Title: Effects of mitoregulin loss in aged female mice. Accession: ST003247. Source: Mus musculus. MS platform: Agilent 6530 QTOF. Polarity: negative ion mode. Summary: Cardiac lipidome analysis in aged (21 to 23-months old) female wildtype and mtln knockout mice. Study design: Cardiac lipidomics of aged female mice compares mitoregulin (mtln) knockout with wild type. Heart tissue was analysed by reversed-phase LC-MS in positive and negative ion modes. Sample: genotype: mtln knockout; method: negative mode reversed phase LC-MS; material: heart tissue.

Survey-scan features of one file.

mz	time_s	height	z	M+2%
197.8	44	5.3e3	-	-
195.8	44	4.5e3	-	-
160.8	44	1.1e3	-	-
162.8	44	9.1e2	-	-
279.0	45	1.6e3	-	-
228.1	45	1.4e3	-	-
215.0	45	9.6e2	-	-
380.1	46	3.0e3	1	-
302.1	46	2.2e3	-	-
368.1	46	1.1e3	-	-
304.1	46	7.9e2	-	-
124.0	47	3.7e4	1	4
113.0	47	1.9e4	1	-
243.1	47	9.1e2	-	-
391.1	47	8.4e2	-	-
293.0	47	7.4e2	-	-
267.1	47	6.5e2	-	-
271.0	47	5.5e2	-	-
130.1	47	7.9e3	1	-
211.0	47	4.1e3	1	13
198.0	47	1.8e3	-	-
277.1	47	6.5e2	-	-
145.1	48	5.8e3	1	-
312.1	48	3.9e3	1	-
356.1	48	2.5e3	1	-
214.0	48	1.2e3	-	-
192.0	48	9.8e2	-	-
266.1	48	7.7e2	-	-
206.1	48	6.7e2	-	-
118.1	48	6.0e2	-	-
208.0	48	5.8e2	-	-
169.0	49	2.0e3	-	-
134.0	49	1.8e3	-	-
129.0	49	1.6e3	-	-
269.1	49	7.2e2	-	-
346.2	50	5.1e3	1	8
213.0	50	1.1e3	-	-
629.4	50	7.4e2	1	-
283.0	50	1.5e3	-	-
342.1	50	8.6e2	-	-
956.6	50	6.2e2	1	-
490.2	50	5.7e2	-	-
131.1	51	1.1e3	-	-
218.1	51	8.7e2	-	-
343.1	52	1.1e3	1	-
163.0	53	6.3e3	1	6
325.1	54	4.0e3	1	11
219.1	54	9.2e2	-	-
179.0	55	1.5e3	-	-
162.0	60	1.1e3	-	-
203.1	62	1.7e4	1	5
516.1	66	1.1e3	1	-
339.1	67	4.4e3	1	13
379.1	68	2.1e3	-	-
261.1	68	1.1e3	-	-
424.2	68	1.0e3	-	-
242.2	69	1.4e4	1	3
297.1	69	6.5e3	1	7
388.2	69	2.3e3	1	14
351.1	69	1.4e3	1	-
270.2	69	1.3e3	1	-
513.2	69	9.2e2	-	-
295.1	69	8.0e2	-	-
469.4	69	8.1e2	-	-
302.1	69	5.7e2	-	-
173.1	69	5.6e2	-	-
269.1	70	5.6e2	-	-
243.2	71	2.0e3	1	-
360.2	71	7.1e2	-	-
450.2	72	1.9e3	-	-
353.1	72	7.9e2	-	-
293.2	72	4.7e3	1	-
451.2	73	2.4e3	1	-
187.1	73	6.0e2	-	-
459.2	74	3.5e4	1	4
449.2	74	7.4e3	-	-
365.1	74	4.5e3	1	-
389.2	74	5.6e2	-	-
297.2	75	4.4e3	1	8
475.2	75	1.2e3	1	-
377.3	75	6.6e2	-	-
265.1	76	4.3e3	1	12
431.2	76	7.1e2	-	-
367.1	78	5.9e2	-	-
280.2	80	7.2e2	-	-
333.1	82	6.7e2	-	-
349.2	84	5.8e2	-	-
467.3	84	5.9e2	-	-
309.2	86	2.4e3	1	-
293.1	87	8.2e3	1	-
311.2	89	1.0e4	1	6
315.3	90	6.4e2	-	-
549.3	91	1.4e3	1	-
126.9	97	1.0e4	-	-
471.3	97	7.4e2	-	-
501.1	99	1.8e3	1	18
498.4	99	1.1e3	1	-
386.2	99	5.4e2	-	-
629.0	100	1.1e3	1	-
481.4	101	2.6e3	1	-
537.1	101	6.4e2	-	-
577.1	102	1.1e3	1	-
563.3	103	9.7e3	1	-
303.2	104	2.0e3	-	-
325.2	104	5.0e3	-	-
326.2	109	8.4e2	-	-
613.3	109	1.0e3	-	-
565.3	109	6.0e2	-	-
271.2	110	6.9e2	-	-
524.3	111	2.0e3	1	-
612.3	111	2.7e3	-	-
588.3	116	1.6e3	1	-
564.3	119	5.1e3	1	7
552.3	121	1.1e3	-	-
339.2	129	1.8e3	1	-
316.7	131	9.4e2	-	-
621.3	140	6.7e2	-	-
585.3	141	5.5e3	1	8
540.3	143	4.0e4	1	4
347.2	146	1.5e4	1	9
301.2	147	1.7e3	1	-
452.3	147	1.5e3	1	-
299.3	154	7.3e2	-	-
485.3	155	9.8e3	1	6
573.4	155	8.5e3	1	7
566.3	155	2.8e3	1	-
281.2	164	7.3e2	-	-
473.3	169	6.6e3	1	-
297.2	172	5.5e2	-	-
390.3	173	6.8e2	-	-
554.3	175	6.6e2	-	-
565.1	177	1.0e3	-	-
126.9	185	4.5e3	-	-
461.3	185	9.4e2	-	-
301.2	202	1.3e3	1	-
489.3	206	8.7e2	-	-
568.4	209	6.7e4	1	4
451.2	209	1.4e3	1	-
1091.7	209	9.1e2	1	-
480.3	215	4.2e3	1	-
277.2	217	6.3e2	-	-
227.2	219	3.6e3	1	-
449.3	219	5.9e2	-	-
377.3	220	9.2e2	1	-
698.3	220	6.6e2	-	-
681.3	221	4.2e3	1	9
763.2	222	5.4e2	-	-
341.3	224	2.0e3	1	-
655.4	226	9.5e2	1	-
327.2	227	1.7e4	1	3
475.3	227	6.1e3	1	-
667.3	227	1.0e3	-	-
465.3	228	1.3e3	-	-
375.2	231	2.2e3	1	-
467.3	233	5.6e2	-	-
375.3	234	3.6e3	1	-
667.5	234	9.9e2	1	-
365.2	234	8.9e2	-	-
464.3	235	1.5e3	-	-
303.2	236	9.9e3	1	-
582.4	236	6.9e2	-	-
711.4	237	7.8e2	1	-
373.2	240	6.8e2	-	-
723.4	240	5.5e2	-	-
279.2	242	1.1e4	1	-
329.2	242	2.7e3	1	-
507.3	243	6.9e2	-	-
331.2	244	9.7e2	-	-
709.3	246	1.6e3	1	-
463.3	247	6.5e2	-	-
359.2	248	1.3e3	1	-
643.3	250	2.5e3	1	-
242.2	251	1.1e3	-	-
419.2	251	3.7e4	1	7
375.2	254	7.1e2	-	-
669.3	255	2.0e3	1	-
387.2	258	7.4e2	-	-
419.2	263	1.6e4	1	8
739.4	263	2.9e3	1	-
581.3	263	5.6e2	-	-
384.3	263	1.3e3	-	-
477.3	263	1.0e3	-	-
465.3	264	1.7e4	1	10
505.3	264	1.1e3	-	-
657.5	264	8.6e2	-	-
255.2	265	3.9e4	1	-
511.5	265	1.4e3	1	-
447.3	265	1.3e3	-	-
113.0	265	1.3e3	-	-
301.2	265	1.1e3	-	-
377.3	266	4.5e3	1	11
124.0	266	1.0e3	-	-
540.3	266	9.1e2	-	-
297.2	266	7.1e2	-	-
491.4	266	5.9e2	-	-
311.2	266	1.8e3	1	-
325.2	266	1.7e3	1	-
339.2	266	1.1e3	-	-
459.2	266	7.2e2	-	-
242.2	266	5.4e2	-	-
